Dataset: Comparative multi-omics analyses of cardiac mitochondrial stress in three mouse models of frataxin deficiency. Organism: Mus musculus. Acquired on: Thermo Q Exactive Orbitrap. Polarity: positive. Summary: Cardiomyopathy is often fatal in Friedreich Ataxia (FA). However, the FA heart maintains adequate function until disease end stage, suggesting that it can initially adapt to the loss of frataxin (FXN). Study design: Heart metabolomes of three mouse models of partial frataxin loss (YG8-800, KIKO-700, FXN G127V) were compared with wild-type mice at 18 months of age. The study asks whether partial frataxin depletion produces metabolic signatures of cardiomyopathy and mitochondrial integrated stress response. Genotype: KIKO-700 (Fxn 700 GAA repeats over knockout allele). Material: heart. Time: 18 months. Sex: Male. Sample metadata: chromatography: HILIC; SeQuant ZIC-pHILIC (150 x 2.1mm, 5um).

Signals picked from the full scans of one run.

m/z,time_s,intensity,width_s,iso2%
556.143,436,9.7e4,12,-
126.066,436,7.8e4,95,-
154.072,436,7.2e4,14,-
372.152,436,6.3e4,11,-
240.066,436,5.4e4,10,-
333.109,436,5.1e4,9,-
502.158,436,4.8e4,14,-
532.163,436,4.8e4,9,-
849.213,436,4.6e4,7,-
221.092,436,4.3e4,9,-
778.249,436,4.2e4,6,-
185.092,436,4.1e4,79,-
225.196,436,4.1e4,23,-
603.115,436,3.8e4,10,-
382.147,436,3.7e4,12,-
144.138,436,2.5e4,17,-
311.127,437,1.1e5,14,-
365.228,437,9.7e4,7,-
433.082,437,8.9e4,24,-
299.091,437,8.8e4,15,-
427.077,437,8.1e4,21,-
203.103,437,6.0e4,14,-
181.064,437,5.6e4,14,-
328.145,437,5.4e4,14,-
354.078,437,5.0e4,13,-
137.035,437,5.0e4,9,-
283.114,437,4.8e4,14,-
264.082,437,4.3e4,13,-
260.063,437,3.7e4,18,-
314.146,438,1.2e5,14,-
112.039,438,5.6e4,77,-
348.070,438,3.4e4,36,-
832.240,438,3.1e4,19,-
292.067,439,9.4e4,14,-
218.103,439,5.4e4,7,-
758.222,439,5.2e4,89,-
147.055,439,4.5e4,15,-
115.050,439,4.1e4,157,-
313.052,441,2.6e5,25,-
270.131,441,2.5e5,13,-
138.055,441,2.0e5,72,-
332.164,441,1.9e5,24,-
449.059,441,1.6e5,23,-
159.027,441,1.2e5,19,-
423.135,441,1.1e5,9,-
178.134,441,1.0e5,30,-
100.039,441,5.3e4,96,-
189.076,441,4.8e4,11,-
400.183,441,4.4e4,6,-
276.040,441,3.8e4,15,-
137.079,441,3.8e4,21,-
249.147,442,2.4e5,13,-
190.155,442,9.7e4,13,-
166.108,442,7.3e4,13,-
108.081,442,6.2e4,32,-
132.097,442,5.2e4,9,-
288.228,442,4.4e4,8,-
181.020,442,4.3e4,14,-
96.064,442,3.7e4,82,-
155.118,442,3.6e4,22,-
268.999,442,3.3e4,17,-
75.055,442,3.2e4,76,-
224.128,442,3.2e4,22,-
346.117,442,3.0e4,6,-
155.045,442,2.9e4,11,-
255.091,442,2.5e4,10,-
430.157,443,7.8e4,13,-
198.168,443,4.1e4,70,-
165.066,443,3.2e4,66,-
349.029,443,3.0e4,6,-
132.107,445,6.2e4,17,-
167.082,445,5.8e4,118,-
248.124,445,4.7e4,11,-
149.060,445,4.1e4,72,-
504.155,445,3.8e4,10,-
136.049,445,3.6e4,19,-
179.103,445,3.4e4,14,-
212.128,446,2.6e5,21,-
255.119,446,1.0e5,13,-
293.079,446,7.7e4,10,-
133.072,446,7.5e4,16,-
102.034,446,4.9e4,16,-
174.124,446,4.6e4,11,-
161.092,446,4.2e4,17,-
132.098,446,4.1e4,12,-
164.092,446,4.0e4,20,-
180.066,446,3.4e4,76,-
176.066,446,3.3e4,13,-
163.087,446,2.7e4,59,-
248.186,446,2.5e4,6,-
277.101,447,6.3e4,13,-
227.139,447,5.4e4,50,-
128.046,447,3.0e4,27,-
171.028,447,2.9e4,11,-
196.035,447,2.8e4,47,-
248.170,448,1.0e5,74,-
151.087,448,8.0e4,40,-
221.021,448,2.5e4,22,-
294.155,450,1.0e5,23,-
162.076,450,7.5e4,16,-
304.008,450,5.4e4,37,-
185.065,450,5.0e4,17,-
114.070,450,4.1e4,8,-
334.055,450,3.5e4,6,-
189.123,450,3.3e4,23,-
730.168,450,3.1e4,9,-
276.144,450,3.0e4,20,-
318.078,450,3.0e4,9,-
200.034,450,2.8e4,39,-
177.125,450,2.8e4,8,-
340.997,450,2.8e4,14,-
241.167,450,2.7e4,29,-
222.066,450,2.5e4,26,-
230.140,451,9.7e4,74,-
212.104,451,9.3e4,13,-
172.119,451,5.5e4,9,-
166.098,451,4.7e4,92,-
128.082,451,3.9e4,80,-
130.123,451,3.7e4,74,-
213.131,451,3.5e4,19,-
101.107,451,2.9e4,9,-
98.060,451,2.8e4,52,-
244.932,451,2.5e4,9,-
171.077,452,2.2e5,13,-
217.098,452,6.0e4,18,-
297.007,452,5.8e4,35,-
178.086,452,4.2e4,25,-
245.995,452,4.0e4,17,-
208.025,452,3.2e4,36,-
146.980,452,3.1e4,72,-
338.967,452,2.9e4,10,-
288.032,452,2.7e4,12,-
337.984,452,2.5e4,10,-
262.982,454,2.0e5,17,-
247.004,454,1.4e5,17,-
339.018,454,9.9e4,42,-
144.982,454,5.7e4,76,-
364.017,454,5.3e4,18,-
322.006,454,3.9e4,18,-
220.971,454,3.6e4,18,-
193.002,454,3.2e4,59,-
198.011,454,2.8e4,54,-
462.191,454,2.7e4,9,-
128.954,455,2.0e5,16,-
99.055,455,6.2e4,96,-
379.994,455,5.2e4,17,-
254.996,455,4.7e4,22,-
404.994,455,4.2e4,10,-
211.997,455,3.4e4,12,-
265.956,455,3.4e4,12,-
191.139,455,3.2e4,12,-
174.113,456,3.3e4,62,-
344.985,456,3.3e4,17,-
197.009,456,3.1e4,30,-
223.042,456,3.0e4,20,-
224.979,456,2.9e4,14,-
157.109,456,2.6e4,59,-
154.086,458,2.9e4,75,-
307.008,459,6.9e4,18,-
367.017,459,4.2e4,17,-
266.031,460,1.5e5,17,-
291.030,460,6.3e4,16,-
89.071,460,4.8e4,81,-
244.050,460,3.0e4,12,-
142.050,460,2.5e4,57,-
209.079,460,2.5e4,46,-
196.108,461,8.9e4,18,-
326.040,461,3.1e4,14,-
130.061,461,2.9e4,61,-
136.049,461,2.5e4,14,-
292.176,463,3.2e5,12,-
287.088,463,4.8e4,17,-
365.128,463,3.5e4,10,-
243.160,463,2.5e4,27,-
144.081,464,9.6e4,18,-
160.037,464,2.9e4,16,-
144.138,464,2.9e4,64,-
153.077,464,2.9e4,74,-
192.102,464,2.6e4,19,-
194.103,465,3.4e5,13,-
146.060,465,1.5e5,17,-
250.054,465,1.1e5,18,-
303.065,465,9.9e4,16,-
158.081,465,7.7e4,19,-
149.019,465,6.7e4,14,-
118.065,465,6.5e4,18,-
424.064,465,3.8e4,17,-
135.092,465,3.1e4,40,-
284.029,465,3.0e4,14,-
366.074,465,2.8e4,14,-
284.071,465,2.6e4,12,-
325.047,465,2.6e4,19,-
228.072,465,2.5e4,10,-
302.146,467,2.6e5,14,-
176.092,467,1.7e5,16,-
487.179,467,1.5e5,10,-
249.061,467,1.0e5,16,-
342.061,467,9.2e4,16,-
326.083,467,8.4e4,13,-
383.088,467,5.6e4,14,-
